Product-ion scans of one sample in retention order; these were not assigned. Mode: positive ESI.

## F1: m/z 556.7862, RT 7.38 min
103.076=87
147.047=34
147.101=43
225.041=26
267.000=59
275.149=31
283.032=51
285.012=95
286.009=27
297.047=100
298.046=22
309.047=40
310.043=27
319.167=35
341.013=28
341.075=24
342.017=26
359.030=39
363.204=24
389.212=29
433.243=34
495.277=28

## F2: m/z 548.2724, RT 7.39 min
87.045=32
103.021=37
103.076=92
133.085=36
147.049=25
164.031=34
177.043=21
239.090=24
266.997=27
268.991=26
283.031=45
284.038=20
285.010=65
286.012=21
297.046=100
298.049=49
299.047=21
301.040=26
309.047=38
319.171=22
397.847=21
496.277=21

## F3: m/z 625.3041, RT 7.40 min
103.075=4
393.969=5
475.992=5
477.988=6
540.006=17
558.014=6
622.028=100
623.031=30
625.303=17

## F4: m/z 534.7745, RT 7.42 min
103.077=70
147.048=49
147.101=25
154.042=18
164.033=20
172.096=20
189.097=21
207.060=20
266.998=40
268.000=23
275.150=18
283.032=26
284.032=19
285.011=75
286.010=31
287.012=38
297.047=100
298.045=33
301.043=19
309.047=29
363.201=19
389.216=21

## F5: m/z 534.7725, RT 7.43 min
103.075=92
147.046=44
147.103=36
148.051=34
164.034=26
172.101=26
239.086=37
266.998=40
275.149=23
283.031=38
285.010=84
287.010=23
297.046=100
298.047=31
299.046=34
309.045=55
319.176=26
321.129=23
327.053=22
407.228=27
433.248=51
477.266=24

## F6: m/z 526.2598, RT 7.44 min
103.075=100
133.091=20
134.005=19
147.047=17
155.033=19
190.106=16
225.041=21
231.123=23
266.998=23
268.979=22
271.112=19
283.031=59
285.008=56
286.013=26
297.047=73
298.049=18
299.040=29
301.042=31
301.162=24
309.042=17
341.070=21
360.030=19

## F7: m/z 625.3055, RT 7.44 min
477.990=4
540.005=13
541.007=4
558.015=5
622.028=100
623.030=30
625.302=6

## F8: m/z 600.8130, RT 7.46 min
103.075=89
133.087=20
147.048=35
147.102=30
189.093=18
191.128=26
225.044=21
267.003=37
268.004=25
283.031=26
285.008=75
286.017=20
297.045=100
298.046=19
301.159=27
304.020=17
309.048=36
310.048=28
341.010=26
363.203=21
495.266=33
583.331=33

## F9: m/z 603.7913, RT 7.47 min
103.076=28
131.072=8
133.097=10
147.047=7
147.101=15
151.084=12
172.096=8
191.128=10
257.017=8
261.223=8
267.999=10
268.114=11
281.858=7
285.015=12
297.049=24
301.163=9
305.995=8
359.202=8
407.213=10
433.236=8
568.242=8
603.791=100

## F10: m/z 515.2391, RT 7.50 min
103.075=9
135.001=9
147.048=10
164.045=10
173.085=11
231.122=10
239.087=12
266.998=15
275.145=10
283.031=21
285.013=38
285.131=13
286.009=18
297.046=26
298.047=12
299.041=15
301.142=9
345.200=8
389.218=10
403.670=10
420.238=13
515.237=100

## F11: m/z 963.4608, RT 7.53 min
79.004=3
103.073=4
147.054=3
156.075=4
164.935=3
172.091=3
184.075=3
189.022=3
297.051=5
298.049=3
299.042=4
302.064=4
309.042=3
327.977=2
333.081=3
343.080=3
572.410=3
780.543=3
852.145=3
959.493=4
960.508=5
963.459=100

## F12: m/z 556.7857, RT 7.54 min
103.075=68
147.048=31
147.098=12
164.032=14
165.091=12
172.102=14
191.074=14
266.998=15
268.991=18
283.031=19
285.010=57
286.009=24
297.045=100
298.046=35
309.046=21
319.172=11
321.172=11
357.140=16
363.199=17
433.246=20
481.111=12
539.299=12

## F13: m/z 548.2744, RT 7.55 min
103.075=100
117.092=18
147.047=39
147.103=20
148.053=23
164.032=36
225.046=20
239.095=20
266.995=30
267.030=17
275.147=24
283.029=36
285.009=72
286.014=21
287.015=22
288.009=21
297.048=77
298.048=24
301.037=18
309.044=35
311.027=20
345.185=18

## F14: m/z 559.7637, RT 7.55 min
103.075=45
147.099=13
172.098=9
195.111=7
215.058=7
271.121=6
275.151=9
283.027=9
285.009=11
297.048=33
298.050=11
299.046=10
309.044=10
310.043=11
366.203=6
389.212=6
418.276=7
477.259=10
495.275=10
526.822=7
538.679=6
559.766=100

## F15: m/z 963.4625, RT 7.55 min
103.078=10
147.051=8
147.102=9
155.067=5
162.116=6
238.002=5
254.101=9
297.042=6
298.044=23
299.042=13
313.061=6
331.186=5
497.280=6
892.430=5
921.034=6
954.881=6
957.598=5
960.496=7
960.539=7
961.170=6
961.492=7
963.463=100

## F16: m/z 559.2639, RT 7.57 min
103.075=24
104.083=8
129.070=9
147.045=15
164.925=12
221.009=7
254.098=10
267.000=11
268.994=7
285.009=11
286.018=7
287.004=9
287.153=7
297.045=21
299.043=9
341.214=9
343.228=8
451.276=8
493.267=10
539.304=8
556.929=12
559.266=100

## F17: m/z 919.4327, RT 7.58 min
103.076=4
147.047=3
147.105=4
148.104=3
192.137=2
254.102=2
284.042=2
288.016=2
294.077=2
297.043=5
298.047=3
299.048=3
309.049=4
341.067=2
344.978=2
359.127=3
454.870=2
476.765=2
584.254=2
915.465=3
916.493=3
919.433=100

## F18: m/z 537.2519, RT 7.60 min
103.075=20
129.077=4
145.067=5
147.044=5
147.100=5
156.958=5
165.033=5
231.119=4
239.088=19
275.149=5
282.274=5
285.010=10
286.009=5
287.004=5
297.046=37
299.042=7
300.048=4
363.199=5
389.216=5
433.233=5
495.272=4
537.251=100

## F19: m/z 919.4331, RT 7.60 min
103.076=10
104.078=5
147.051=5
147.101=4
148.106=5
177.093=4
240.083=5
297.046=6
298.044=5
299.045=9
310.046=4
310.078=4
317.049=4
341.075=8
363.219=4
483.210=4
581.177=4
635.231=4
725.557=5
915.466=5
916.491=7
919.433=100

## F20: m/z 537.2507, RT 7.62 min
101.061=10
103.075=12
164.038=10
202.913=9
225.049=11
239.093=9
240.096=10
275.150=11
285.012=18
286.014=9
297.047=17
309.044=9
310.315=13
341.021=11
344.978=10
345.240=9
349.038=9
359.028=14
363.206=12
448.292=10
495.277=10
537.251=100

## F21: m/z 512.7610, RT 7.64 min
103.076=33
104.076=11
145.067=14
147.046=11
147.100=14
148.053=19
177.043=14
208.066=12
231.120=18
258.120=12
266.995=22
275.145=15
283.031=20
285.011=65
286.014=15
297.046=100
299.054=12
307.067=12
309.043=11
310.042=10
311.054=12
389.212=13

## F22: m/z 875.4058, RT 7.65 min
103.075=9
133.085=4
146.986=3
147.046=3
147.106=4
151.091=2
155.068=3
235.146=3
254.094=3
268.020=3
297.045=4
298.046=4
299.046=7
307.061=3
319.176=2
326.902=2
343.101=2
476.314=3
860.520=4
872.448=4
873.452=3
875.409=100

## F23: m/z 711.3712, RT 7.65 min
103.075=100
147.048=35
147.104=28
254.093=28
275.147=36
285.012=47
319.171=28
337.110=27
337.272=29
341.013=28
344.975=30
359.026=69
363.155=27
385.044=36
389.210=35
407.227=48
425.219=28
429.088=27
451.259=29
688.413=29
708.501=40
709.505=32

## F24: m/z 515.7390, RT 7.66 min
103.074=28
108.080=14
147.047=17
155.076=12
172.099=18
191.125=13
239.094=22
267.000=12
268.119=12
271.116=16
283.033=18
285.010=33
296.113=12
297.047=36
298.048=24
301.044=16
330.872=13
347.064=12
351.094=11
407.227=18
433.117=12
515.738=100

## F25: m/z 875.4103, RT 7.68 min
89.058=4
103.075=15
103.094=5
145.064=5
154.042=5
200.142=5
210.938=5
265.918=4
297.046=11
298.051=6
299.041=6
300.047=5
320.179=5
329.109=5
543.517=5
618.269=4
656.375=5
691.332=4
730.552=4
788.532=6
854.742=5
875.412=100

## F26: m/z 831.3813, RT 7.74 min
103.075=14
111.043=6
147.043=6
147.104=12
151.086=14
195.117=7
217.108=11
271.111=9
275.162=7
311.035=9
320.172=7
326.284=8
358.129=7
535.238=7
545.275=7
587.169=7
788.897=8
790.993=8
818.088=7
826.417=7
829.428=11
831.383=100

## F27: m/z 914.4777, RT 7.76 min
87.099=9
103.075=44
133.086=10
147.044=12
147.102=31
148.056=9
177.115=10
221.136=10
271.116=10
283.027=25
285.007=20
286.021=9
297.046=100
298.048=23
299.044=16
315.053=9
341.071=11
385.096=12
495.292=10
780.540=10
911.632=10
914.477=24

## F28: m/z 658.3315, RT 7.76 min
103.075=91
133.086=26
145.069=19
147.098=35
177.115=30
187.032=17
191.078=24
251.062=19
275.147=34
297.040=23
319.160=17
333.078=17
341.015=51
345.198=24
359.027=100
361.025=25
363.191=18
385.050=20
460.054=22
655.317=19
655.808=17
656.410=35

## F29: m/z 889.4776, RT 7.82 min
89.058=2
103.075=7
133.084=2
146.982=3
147.050=3
147.103=5
151.047=2
159.107=2
186.117=2
191.073=4
221.086=2
239.094=2
240.094=2
329.961=2
415.036=2
451.256=2
555.705=2
885.525=3
886.520=4
887.388=2
887.522=5
889.478=100

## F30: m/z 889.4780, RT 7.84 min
103.075=11
133.083=4
145.081=2
147.045=4
147.100=4
148.109=2
226.047=2
254.127=2
273.062=2
283.194=2
288.131=2
488.963=3
748.006=3
804.555=4
829.707=2
871.699=2
885.531=2
886.543=4
887.381=3
887.529=3
887.583=2
889.476=100

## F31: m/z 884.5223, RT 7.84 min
103.075=100
147.102=45
148.055=12
173.061=18
177.116=13
195.050=13
219.086=11
221.084=39
222.080=13
239.095=16
240.098=19
263.113=13
283.019=22
284.048=13
297.191=12
448.266=12
649.313=11
666.486=11
762.490=16
882.429=29
882.927=12
884.526=33

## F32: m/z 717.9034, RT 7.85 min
103.076=26
109.102=13
145.067=12
147.046=12
147.101=32
151.085=21
167.985=10
184.073=100
195.111=22
208.032=11
225.043=10
239.234=12
297.049=13
299.069=10
308.296=15
361.024=10
495.283=13
577.517=96
578.518=21
714.344=22
714.847=29
716.298=12

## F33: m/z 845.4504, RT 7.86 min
103.076=4
104.078=2
133.083=1
147.049=3
147.101=4
148.052=1
148.105=1
155.072=1
191.072=1
191.125=1
221.088=2
223.086=2
239.095=4
240.098=2
241.090=1
451.265=1
543.503=1
721.464=1
841.508=3
842.502=3
843.498=2
845.451=100

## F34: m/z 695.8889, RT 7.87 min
89.060=30
103.022=18
103.076=100
147.049=47
147.101=60
151.086=29
160.087=19
164.013=17
172.092=18
173.098=46
175.066=18
177.040=23
191.072=23
195.112=22
207.031=17
225.044=24
295.087=17
299.063=33
363.204=22
552.535=37
597.316=17
693.925=19

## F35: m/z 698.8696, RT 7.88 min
103.077=12
147.048=6
147.102=13
151.083=13
172.100=14
184.073=33
189.095=6
195.112=8
254.106=5
311.089=7
339.290=9
341.021=7
359.034=7
360.035=6
363.196=5
364.262=5
408.192=8
539.300=7
641.328=7
642.333=6
685.368=6
698.870=100

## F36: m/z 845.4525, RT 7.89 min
101.065=4
103.076=8
111.052=3
113.062=3
145.071=6
177.107=4
222.090=3
226.948=3
253.120=3
326.219=3
359.035=3
424.225=4
462.351=4
471.195=3
485.873=4
726.550=4
780.542=4
811.817=3
841.514=5
842.488=6
843.510=5
845.454=100

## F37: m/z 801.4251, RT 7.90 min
103.075=3
147.048=1
147.103=1
149.045=2
173.100=2
184.075=1
191.072=1
209.087=1
222.085=1
223.082=1
224.084=1
239.094=1
241.097=1
243.096=1
281.031=1
451.254=1
583.328=2
718.456=1
797.480=1
798.472=1
799.471=2
801.427=100

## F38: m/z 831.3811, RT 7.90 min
103.079=16
113.083=7
118.972=8
133.015=8
147.101=15
149.054=8
157.085=11
184.076=11
286.008=7
298.048=9
313.818=7
317.158=7
343.230=8
397.217=13
423.231=8
453.232=8
495.290=9
746.506=9
780.587=7
827.401=8
829.541=7
831.386=100

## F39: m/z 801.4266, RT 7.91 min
103.075=2
133.084=1
147.045=1
147.102=2
148.102=1
159.097=1
172.095=1
177.038=1
184.071=1
221.087=1
223.083=1
239.094=2
240.095=1
242.092=1
251.109=1
263.115=1
415.824=1
621.484=1
781.710=1
798.474=2
799.482=2
801.426=100

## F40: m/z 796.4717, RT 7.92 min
89.059=12
103.075=100
133.085=27
147.049=30
147.102=59
159.101=24
163.061=16
177.113=10
191.075=13
191.128=10
207.088=13
219.085=15
221.084=65
222.084=13
235.151=11
239.094=96
240.096=29
251.111=13
263.114=10
265.110=26
266.113=11
796.469=89

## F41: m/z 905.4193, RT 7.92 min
103.076=4
133.088=12
145.095=3
147.101=7
148.110=3
177.112=4
191.126=3
217.069=3
233.120=3
282.053=3
299.059=9
300.062=10
301.060=13
571.227=3
627.349=3
650.307=3
781.564=3
902.467=3
902.545=3
903.497=8
903.560=3
905.419=100

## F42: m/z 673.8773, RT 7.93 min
103.076=56
147.102=22
149.045=13
151.088=16
173.099=13
184.074=50
191.126=16
195.113=15
217.125=13
225.044=24
235.155=15
251.057=12
284.294=12
311.259=100
312.263=15
364.257=39
407.221=12
433.240=14
533.497=16
583.320=12
671.278=24
672.292=19

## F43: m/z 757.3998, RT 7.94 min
184.074=100
185.076=6
757.400=76

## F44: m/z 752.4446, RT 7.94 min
103.075=93
117.092=13
147.046=48
147.102=56
159.101=18
184.077=14
191.073=28
191.127=15
193.071=14
207.088=19
221.085=45
222.088=13
235.101=13
239.096=70
240.098=18
241.095=14
251.112=28
263.115=18
265.111=20
389.302=15
750.873=14
752.443=100

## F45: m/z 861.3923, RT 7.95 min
103.074=6
104.079=2
147.102=4
148.057=1
151.085=2
239.089=3
254.133=1
281.048=2
282.049=3
283.048=3
299.061=8
300.064=10
301.059=11
302.059=3
346.981=1
495.275=1
703.313=1
857.433=2
858.437=3
859.435=6
859.530=2
861.392=100

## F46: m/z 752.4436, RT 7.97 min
103.075=100
117.091=11
133.086=17
146.982=12
147.047=28
147.102=39
184.075=21
191.074=18
207.086=14
219.088=11
221.085=53
222.088=13
223.082=13
239.095=80
240.096=21
241.089=15
251.114=13
295.138=14
307.140=17
750.368=12
750.862=16
752.444=59

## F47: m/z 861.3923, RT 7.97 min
103.076=7
147.102=7
151.089=5
173.084=3
191.075=3
239.093=5
281.049=3
282.051=4
283.054=3
284.050=2
297.043=3
299.059=8
300.063=9
301.060=11
302.061=4
433.208=2
451.253=3
569.494=3
857.439=3
858.420=4
859.460=4
861.393=100

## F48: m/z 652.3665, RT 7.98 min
103.074=100
104.083=34
109.104=28
115.075=22
129.071=37
147.047=70
147.103=55
151.086=30
173.096=42
195.109=31
225.042=27
251.058=28
281.051=23
299.061=22
311.100=30
495.273=26
509.454=69
510.462=33
527.380=23
553.286=28
641.331=32
643.340=26

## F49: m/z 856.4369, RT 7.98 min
103.075=41
133.087=9
147.102=12
225.045=6
239.094=5
281.051=52
282.050=19
283.023=7
283.050=10
299.063=100
300.061=30
301.058=21
305.978=7
325.077=7
467.667=6
583.320=5
852.459=9
852.955=7
853.441=19
853.954=6
854.445=6
856.441=15

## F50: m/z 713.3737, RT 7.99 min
103.076=2
104.081=1
147.049=1
147.103=1
175.068=1
209.091=1
219.086=1
221.089=1
223.077=1
239.094=1
240.100=1
241.093=1
337.271=1
338.281=1
710.420=2
711.426=1
713.374=100

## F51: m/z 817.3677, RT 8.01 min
89.058=1
103.076=4
104.080=1
147.045=1
147.101=1
177.116=1
189.100=1
281.053=3
282.050=3
283.048=4
284.049=2
299.061=4
300.061=6
301.059=8
302.064=2
303.065=1
370.102=1
415.033=1
416.041=2
814.416=2
815.419=2
817.367=100

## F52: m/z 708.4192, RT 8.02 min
103.076=35
115.076=6
125.001=5
147.048=13
147.102=30
163.059=5
184.073=100
185.078=10
191.073=7
195.049=5
207.088=8
208.089=5
219.085=5
221.085=29
222.087=7
223.083=6
239.095=46
240.098=6
251.112=12
263.113=7
265.110=5
708.418=20

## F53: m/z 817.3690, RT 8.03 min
103.076=8
145.067=3
147.101=4
148.054=4
184.071=3
191.128=4
235.157=3
275.148=3
281.051=3
282.054=5
283.047=4
284.048=3
299.059=5
300.064=7
301.058=8
302.062=5
319.176=4
407.227=3
815.408=3
815.447=3
815.793=3
817.367=100

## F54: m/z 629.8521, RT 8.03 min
103.075=100
129.070=33
147.046=17
147.102=29
151.084=22
163.063=16
172.098=18
175.062=15
191.068=13
191.126=16
221.120=15
225.045=35
227.027=15
251.062=21
254.103=20
263.119=13
282.046=15
373.061=19
433.234=15
477.259=15
521.299=15
597.305=21

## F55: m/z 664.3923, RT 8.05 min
89.061=10
103.076=100
115.077=17
133.089=12
147.047=33
147.101=33
163.059=21
181.070=10
191.073=16
207.087=38
219.087=10
221.085=94
222.085=16
223.082=11
239.096=91
240.094=25
251.114=18
265.105=10
295.137=13
662.311=78
662.815=50
664.393=44

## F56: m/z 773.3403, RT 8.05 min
103.075=4
117.099=1
125.012=1
133.087=1
147.101=1
177.113=1
184.076=3
185.075=1
281.053=2
282.051=4
283.051=3
284.049=2
299.062=3
300.063=5
301.060=13
302.060=4
303.058=2
445.266=1
467.247=1
770.385=2
771.381=1
773.342=100

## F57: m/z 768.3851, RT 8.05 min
103.075=10
133.086=7
147.102=7
184.074=7
281.051=53
282.052=12
283.048=7
299.062=100
300.062=32
301.060=14
768.385=17

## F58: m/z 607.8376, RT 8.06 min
103.076=100
145.069=19
147.047=27
147.101=70
151.085=48
173.098=26
175.060=19
189.095=24
191.129=27
207.036=20
225.045=52
251.057=26
299.061=27
301.057=18
311.098=26
389.216=24
481.173=22
482.164=30
495.278=31
525.202=19
553.285=23
597.308=30

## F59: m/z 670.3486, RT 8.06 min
103.074=1
147.104=2
241.092=1
311.256=2
363.200=1
467.248=1
667.402=2
668.386=1
670.350=100

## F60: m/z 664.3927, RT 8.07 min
89.060=10
103.076=90
133.085=10
147.047=20
147.101=39
149.044=12
163.061=10
175.060=11
191.074=17
195.052=9
207.086=23
217.108=10
219.086=10
221.084=82
222.087=20
239.095=100
240.097=31
241.092=26
251.114=24
662.310=19
662.812=11
664.393=50

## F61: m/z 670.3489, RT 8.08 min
89.058=1
103.078=5
133.087=1
147.048=1
147.103=1
219.087=1
219.204=1
236.071=1
271.114=1
294.285=1
311.257=6
326.269=2
355.077=1
358.050=1
373.225=1
383.068=1
467.250=1
543.146=1
667.402=2
668.378=1
668.791=1
670.350=100

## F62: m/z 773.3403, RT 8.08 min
103.077=6
147.048=3
147.104=3
184.074=12
281.048=7
283.050=5
284.052=2
299.059=6
300.062=7
301.058=12
302.061=7
338.268=3
341.015=2
359.032=3
415.032=3
445.267=7
446.274=3
477.269=2
589.502=3
770.392=3
771.387=8
773.340=100

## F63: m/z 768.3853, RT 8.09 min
89.062=13
103.075=36
111.052=10
113.064=10
133.086=11
145.067=10
147.101=11
164.009=11
184.074=54
185.076=9
281.052=61
282.052=20
283.043=10
299.061=100
300.064=48
301.060=24
325.077=14
344.974=9
363.190=9
467.251=12
765.486=12
768.378=28

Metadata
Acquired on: maXis
Run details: method: C18 reversed phase, positive mode, LC-MS/MS, maXis Impact; run type: blank
Title: Swab background analysis of catchall buccal swabs
MassIVE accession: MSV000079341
